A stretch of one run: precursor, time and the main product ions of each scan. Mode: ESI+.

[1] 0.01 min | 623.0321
strong (>30%): 477.9857 540.0037 623.0314
medium (5-30%): 331.9443 351.9510 393.9638 413.9690 415.9682 455.9829 457.9785 475.9901 541.0059 558.0143
weak (<5%): 269.9238 289.9322 291.9250 333.9390 353.9473 373.9569 395.9585 478.9848

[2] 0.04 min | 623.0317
strong (>30%): 540.0038 623.0310
medium (5-30%): 331.9429 351.9513 393.9623 413.9716 415.9669 455.9815 475.9890 477.9851 541.0071 558.0151
weak (<5%): 289.9321 457.9802

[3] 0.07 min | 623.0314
strong (>30%): 477.9842 540.0033 623.0320
medium (5-30%): 331.9450 351.9495 393.9633 413.9713 415.9662 455.9831 475.9896 541.0074 558.0153
weak (<5%): 289.9296 395.9595

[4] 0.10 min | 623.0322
strong (>30%): 540.0045 623.0318
medium (5-30%): 331.9439 351.9523 393.9635 413.9701 415.9677 455.9840 475.9900 477.9862 541.0059 558.0145

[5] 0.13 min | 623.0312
strong (>30%): 540.0027 623.0320
medium (5-30%): 331.9445 351.9498 393.9630 413.9728 415.9683 455.9825 475.9897 477.9850 541.0059 558.0162
weak (<5%): 289.9305 457.9780

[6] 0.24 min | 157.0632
strong (>30%): 83.0316 93.0172 110.0456
medium (5-30%): 81.0163 82.0239 95.0315 96.0353 111.0467
weak (<5%): 66.0019 68.0188 94.0210 118.8952

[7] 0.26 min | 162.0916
strong (>30%): 84.9998 102.0645 103.0125 162.0917
weak (<5%): 60.0493 86.0026 103.0688 104.0163

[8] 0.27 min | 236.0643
strong (>30%): 148.9888 162.0220 177.0465
medium (5-30%): 118.0993 164.0201 236.0651
weak (<5%): 84.0166 85.0612 100.0864 117.0746 119.1012 163.0240 178.0522 192.0694 218.0809

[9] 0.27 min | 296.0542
strong (>30%): 104.0805 161.9742
medium (5-30%): 86.0679 116.0448 117.9798 236.9772 296.0550
weak (<5%): 71.0411 105.0839 162.9778 163.9721 166.0588

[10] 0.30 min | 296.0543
strong (>30%): 86.0675 104.0806 116.0448
medium (5-30%): 70.0346 72.0494 105.0838 118.0618 161.9744 236.9771 296.0522
weak (<5%): 71.0411 84.0163 98.0353 102.0284 117.0307 117.9810 130.0263 144.0467 148.0367 158.0630 184.0462 194.0640 238.9748 260.1010

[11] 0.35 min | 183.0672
strong (>30%): 91.0261 95.0217 119.0242 123.0197 136.0525
medium (5-30%): 69.0026 77.0085 83.0204 84.9994 92.0297 103.0284 105.0186 107.0230 109.0380 118.0388 120.0270 137.0561 147.0219
weak (<5%): 65.0067 96.0233 99.0168 120.0563 121.0392 124.0231 148.0175 165.0348 166.0304

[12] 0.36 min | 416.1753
strong (>30%): 112.0864 129.1149 345.0988 416.1751
medium (5-30%): 84.0518 155.0966 245.0300 255.0150 327.0876 328.0820 346.1024
weak (<5%): 72.0506 113.0894 130.1174 132.0779 136.0387 154.0510 172.1238 246.0336 268.0911 270.0273 271.0114 286.1023 310.0604 324.0774 347.1052 398.1638 399.1494

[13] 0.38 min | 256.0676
strong (>30%): 124.0147
medium (5-30%): 86.0673 104.0803 124.9756 125.0177 184.0537
weak (<5%): 98.9577 166.0442

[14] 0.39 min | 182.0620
strong (>30%): 91.0262 95.0217 119.0240 123.0193 136.0524
medium (5-30%): 77.0088 105.0186 107.0229 118.0401 147.0224
weak (<5%): 92.0298 103.0281 109.0404 117.0318 120.0282 124.0218 137.0557

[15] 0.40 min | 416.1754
strong (>30%): 112.0866 129.1146 345.0991 416.1748
medium (5-30%): 84.0517 86.0676 132.0782 136.0390 152.0349 154.0509 155.0967 245.0293 255.0139 327.0881 328.0756 346.1014
weak (<5%): 72.0504 113.0893 130.1188 172.1238 268.0907 270.0279 271.0124 286.1021 310.0604 324.0759 398.1665 399.1503

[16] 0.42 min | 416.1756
strong (>30%): 112.0862 129.1152 345.0988 416.1751
medium (5-30%): 84.0517 86.0670 113.0897 130.1179 132.0771 136.0392 152.0350 154.0515 155.0957 245.0292 255.0144 268.0906 270.0250 286.1013 327.0872 328.0770 346.1021
weak (<5%): 72.0493 116.0449 202.0407 203.0650 271.0096 311.1499 399.1517

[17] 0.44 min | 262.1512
strong (>30%): 84.9998 262.1513
medium (5-30%): 86.0677 131.0349 144.0798 145.0264 182.0980 200.1099 228.1078
weak (<5%): 73.0339 84.0154 84.0513 86.0037 103.0135 128.0846 130.0263 132.0777 136.9996 148.0363 185.0616 194.0641 203.0744 204.1060 246.1206

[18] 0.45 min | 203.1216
strong (>30%): 86.0676 130.0411 157.0546
medium (5-30%): 69.0384 84.0169 98.0328 98.9483 98.9814 120.0555 128.0458 131.0437
weak (<5%): 77.0063 84.0504 87.0706 93.0392 104.0235 115.0304 124.9664 128.9633 136.9643 140.0487 144.0459 156.0480 158.0576 159.9811 166.0645 184.0759 185.0538

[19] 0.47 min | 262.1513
strong (>30%): 84.9999
medium (5-30%): 86.0670 103.0132 131.0337 136.9995 144.0796 145.0265 200.1106 262.1516
weak (<5%): 73.0334 84.0531 86.0022 98.0703 99.0146 129.0543 130.0245 145.0506 148.0397 162.0881 182.0980 185.0628 194.0612 203.0762 228.1060

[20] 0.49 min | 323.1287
strong (>30%): 137.0004 261.0193
medium (5-30%): 138.0047 194.0626 224.0213 249.0188
weak (<5%): 84.0516 112.0865 185.0806 195.0681 250.0210 262.0236 263.0201 277.0127 278.0473 295.1003 320.0944

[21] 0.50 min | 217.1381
strong (>30%): 72.0506
medium (5-30%): 70.0339 84.0529 98.9492 99.0173 110.0447 116.0450 130.0408 137.0026 152.0841 155.0467
weak (<5%): 85.0020 86.0661 88.0817 91.0287 107.0222 135.0432 137.0369 145.0560 146.0441 158.0374 159.0439 170.0950 172.9946 215.0706

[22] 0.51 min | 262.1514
strong (>30%): 84.9999
medium (5-30%): 73.0348 84.0160 86.0682 91.0259 95.0332 103.0100 106.0381 120.0563 130.0631 131.0327 132.0791 144.0795 145.0274 147.0578 156.0823 157.0560 200.1097 202.0883 203.0728 214.1236 232.0612 262.1504
weak (<5%): 86.0310 148.0387 157.1142 182.0963 216.0508

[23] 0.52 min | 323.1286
strong (>30%): 137.0004 261.0193
medium (5-30%): 120.0553 138.0037 194.0624 224.0219 249.0187 262.0229
weak (<5%): 84.0521 150.0819 154.1129 166.0665 185.0790 195.0674 208.0799 225.0234 277.0155 278.0466 295.1009 318.0790 320.0955

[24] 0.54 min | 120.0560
strong (>30%): 77.0085 91.0260 103.0275 105.0180
medium (5-30%): 78.0136 95.0216 102.0204 104.0303 118.0409 120.0557
weak (<5%): 65.0085 92.0298 93.0390 117.0339

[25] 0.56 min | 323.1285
strong (>30%): 137.0001
medium (5-30%): 100.0482 120.0555 138.0038 194.0632 224.0207 249.0181 261.0193 262.0236
weak (<5%): 84.0517 142.0265 154.1145 166.0653 171.1274 185.0793 188.1594 195.0660 208.0787 225.0241 225.1091 295.0986 320.0960

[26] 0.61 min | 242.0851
strong (>30%): 242.0856
medium (5-30%): 70.0338 84.0133 127.9800 128.9796 141.0804 166.0666 169.0392 224.0737
weak (<5%): 112.0257 114.0306 117.0285 123.0273 132.0594 135.0789 143.0647 152.0509 154.9779 156.9991 164.0022 178.1035 204.9568 215.0578

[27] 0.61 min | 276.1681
strong (>30%): 84.9996 159.0440 276.1660
medium (5-30%): 86.0028 86.0674 127.9791 144.0790
weak (<5%): 95.0565 136.9999 145.9881 164.0034 199.0776 218.1215

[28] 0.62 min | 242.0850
strong (>30%): 224.0720 242.0848
medium (5-30%): 83.0308 84.0141 86.0675 95.0216 109.9977 113.0827 114.0295 127.9779 141.0779 145.9902 166.0656 170.0588 194.0600
weak (<5%): 132.0585 169.0418 197.1090 200.0444 201.9840

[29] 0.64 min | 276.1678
strong (>30%): 84.9997 276.1667
medium (5-30%): 86.0676 144.0798 159.0442
weak (<5%): 86.0032 127.9789 145.9884 155.9746 162.0888 164.0011 199.0785 218.1218 228.0373

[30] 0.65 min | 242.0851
strong (>30%): 242.0845
medium (5-30%): 83.0323 86.0674 113.0796 127.9778 141.0799 145.9918 153.0317 197.0191 224.0719
weak (<5%): 91.0255 95.0195 110.0325 113.0330 126.0301 128.9755 152.0092 153.9968 163.9995 166.0612 173.9838 194.0613 203.0877 218.0509

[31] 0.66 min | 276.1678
strong (>30%): 84.9995
medium (5-30%): 86.0680 127.9769 144.0792 159.0443 276.1667
weak (<5%): 145.9899 157.0541 160.0463 162.0907 164.0020 199.0789 214.1288 215.1200 218.1219

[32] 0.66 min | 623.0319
strong (>30%): 477.9854 540.0041 623.0308
medium (5-30%): 289.9304 331.9439 351.9529 393.9645 413.9719 415.9673 455.9813 475.9889 541.0067 558.0136
weak (<5%): 269.9229 457.9781

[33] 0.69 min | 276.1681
strong (>30%): 84.9994
medium (5-30%): 86.0680 136.0525 144.0790 159.0431 276.1669
weak (<5%): 67.0229 86.0023 91.0282 116.0441 127.9774 128.0445 137.0043 141.0791 155.9757 157.0529 161.0717 162.0937 163.9999 169.1112 199.0779 210.0308 218.1200 258.0490

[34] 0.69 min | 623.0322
strong (>30%): 540.0037 623.0312
medium (5-30%): 331.9439 351.9523 393.9643 413.9698 415.9651 455.9829 475.9902 477.9856 541.0069 558.0138
weak (<5%): 289.9313

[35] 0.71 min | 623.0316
strong (>30%): 540.0046 623.0312
medium (5-30%): 289.9320 331.9435 351.9519 393.9641 413.9705 415.9667 455.9848 475.9898 477.9857 541.0075 558.0143
weak (<5%): 457.9803

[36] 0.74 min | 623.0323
strong (>30%): 477.9849 540.0031 623.0313
medium (5-30%): 289.9315 331.9435 351.9523 393.9636 413.9695 415.9664 455.9826 475.9894 541.0048 558.0162
weak (<5%): 290.9169 457.9778

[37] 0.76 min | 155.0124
strong (>30%): 65.0078 81.0043 93.0049 137.0039
medium (5-30%): 82.0095 106.9879 107.9980 109.0020 110.0072 111.0192 127.0147 138.0062

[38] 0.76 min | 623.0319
strong (>30%): 477.9856 540.0038 623.0313
medium (5-30%): 331.9450 351.9527 393.9637 413.9707 415.9662 455.9823 475.9891 541.0054 558.0151
weak (<5%): 289.9317 353.9461 457.9765

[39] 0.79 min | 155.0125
strong (>30%): 65.0069 81.0046 137.0066
medium (5-30%): 93.0053 94.0087 109.0029 110.0088 111.0190 112.0521 138.0019 155.0138

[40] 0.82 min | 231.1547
strong (>30%): 86.0676
medium (5-30%): 69.0387 70.0339 87.0711 107.0224 116.0453 126.9855 137.0006 137.0358 144.9912 152.0466
weak (<5%): 91.0256 148.9646 155.0106 228.9891

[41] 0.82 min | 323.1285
strong (>30%): 137.0003 261.0189 320.0962
medium (5-30%): 138.0036 185.0796 189.0661 194.0635 249.0182 262.0215 306.0801 321.0992
weak (<5%): 186.0867 193.0558 195.0668 210.9753 213.1055 225.1070 228.9839 233.1204 246.9978 277.0144 278.0478

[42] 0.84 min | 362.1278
strong (>30%): 137.0001
medium (5-30%): 130.0266 138.0033 194.0632 210.0058 226.0377 282.1677 312.1250 313.0399 314.1405
weak (<5%): 72.0497 84.0156 129.1140 146.1423 166.9947 168.9770 182.9915 192.9764 195.0652 199.0526 208.0796 224.0215 243.0623 265.1413 295.0975 297.1155 338.1431

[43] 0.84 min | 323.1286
strong (>30%): 137.0005 261.0195
medium (5-30%): 138.0035 185.0792 194.0628 195.0668 249.0189 262.0234 306.0807 320.0963
weak (<5%): 70.0339 72.0498 189.0670 208.0791 213.1082 246.9973 277.0164 278.0475 321.1016

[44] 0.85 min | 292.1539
strong (>30%): 137.0000 292.1535
medium (5-30%): 85.0468 138.0034 194.0628 208.0800
weak (<5%): 111.0178 156.1285 209.0829

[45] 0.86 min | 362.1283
strong (>30%): 137.0004
medium (5-30%): 84.0156 130.0258 138.0035 182.9926 194.0637 210.0053 224.0214 226.0371 282.1685 297.1173 312.1292 313.0386 314.1430
weak (<5%): 72.0506 129.1142 146.1434 155.0607 168.9751 208.0810 227.0386 238.0374 265.1399 338.1436

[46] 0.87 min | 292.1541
strong (>30%): 137.0002 292.1531
medium (5-30%): 85.0473 138.0050 194.0624 208.0805
weak (<5%): 99.0663 131.0583

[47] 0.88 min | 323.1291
strong (>30%): 137.0004 261.0189
medium (5-30%): 138.0059 194.0632 195.0668 208.0795 213.1059 249.0196 262.0234 277.0119 278.0428 306.0832 320.0977 321.0973
weak (<5%): 72.0495 84.0535 95.0342 116.0469 120.0547 166.0652 185.0803 189.0679 221.1476 233.0175 246.9965 263.0186 281.1573 301.1260

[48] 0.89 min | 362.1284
strong (>30%): 137.0005
medium (5-30%): 130.0265 182.9921 194.0631 210.0043 226.0373 282.1693 312.1263 313.0394 314.1426
weak (<5%): 84.0154 112.0870 129.1135 138.0041 146.1434 155.0593 168.9747 195.0667 199.0547 211.0907 224.0213 241.0447 265.1412 276.0201 295.1005 297.1178 338.1439

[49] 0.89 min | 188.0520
strong (>30%): 115.0292 118.0403 143.0501 146.0377
medium (5-30%): 91.0266 116.0335 117.0342 119.0427 142.0414 144.0574 155.0396 170.0406
weak (<5%): 114.0308 130.0396 139.0191 145.0642 147.0423

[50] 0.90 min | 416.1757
strong (>30%): 271.0111 328.0714 399.1487 416.1743
medium (5-30%): 155.0962 172.1252 243.0139 270.0269 272.0157 273.0219 327.0871 329.0756 342.0862 398.1629 400.1502
weak (<5%): 72.0502 129.1147 173.1099 188.0508 215.0190 228.1158 244.0174 245.0285 257.0309 314.0947 343.0918 345.1000 414.1643

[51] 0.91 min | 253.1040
strong (>30%): 120.0555
medium (5-30%): 103.0263 119.0619 121.0617 124.0137 149.0415 162.0724 166.0642 169.0733 186.9723 204.9837 207.0954
weak (<5%): 80.0235 93.0438 105.0434 107.0222 133.0345 134.9879 161.0797 205.0223

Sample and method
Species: Ramaria flavobrunnescens var. aromatica
Mass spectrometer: impact HD
Extract: methanol
Setting: wild collected, mushroom festival, rural
Material: mushroom fruiting body tissue
Title: Mount Pisgah Mushrooms 2019 Samples
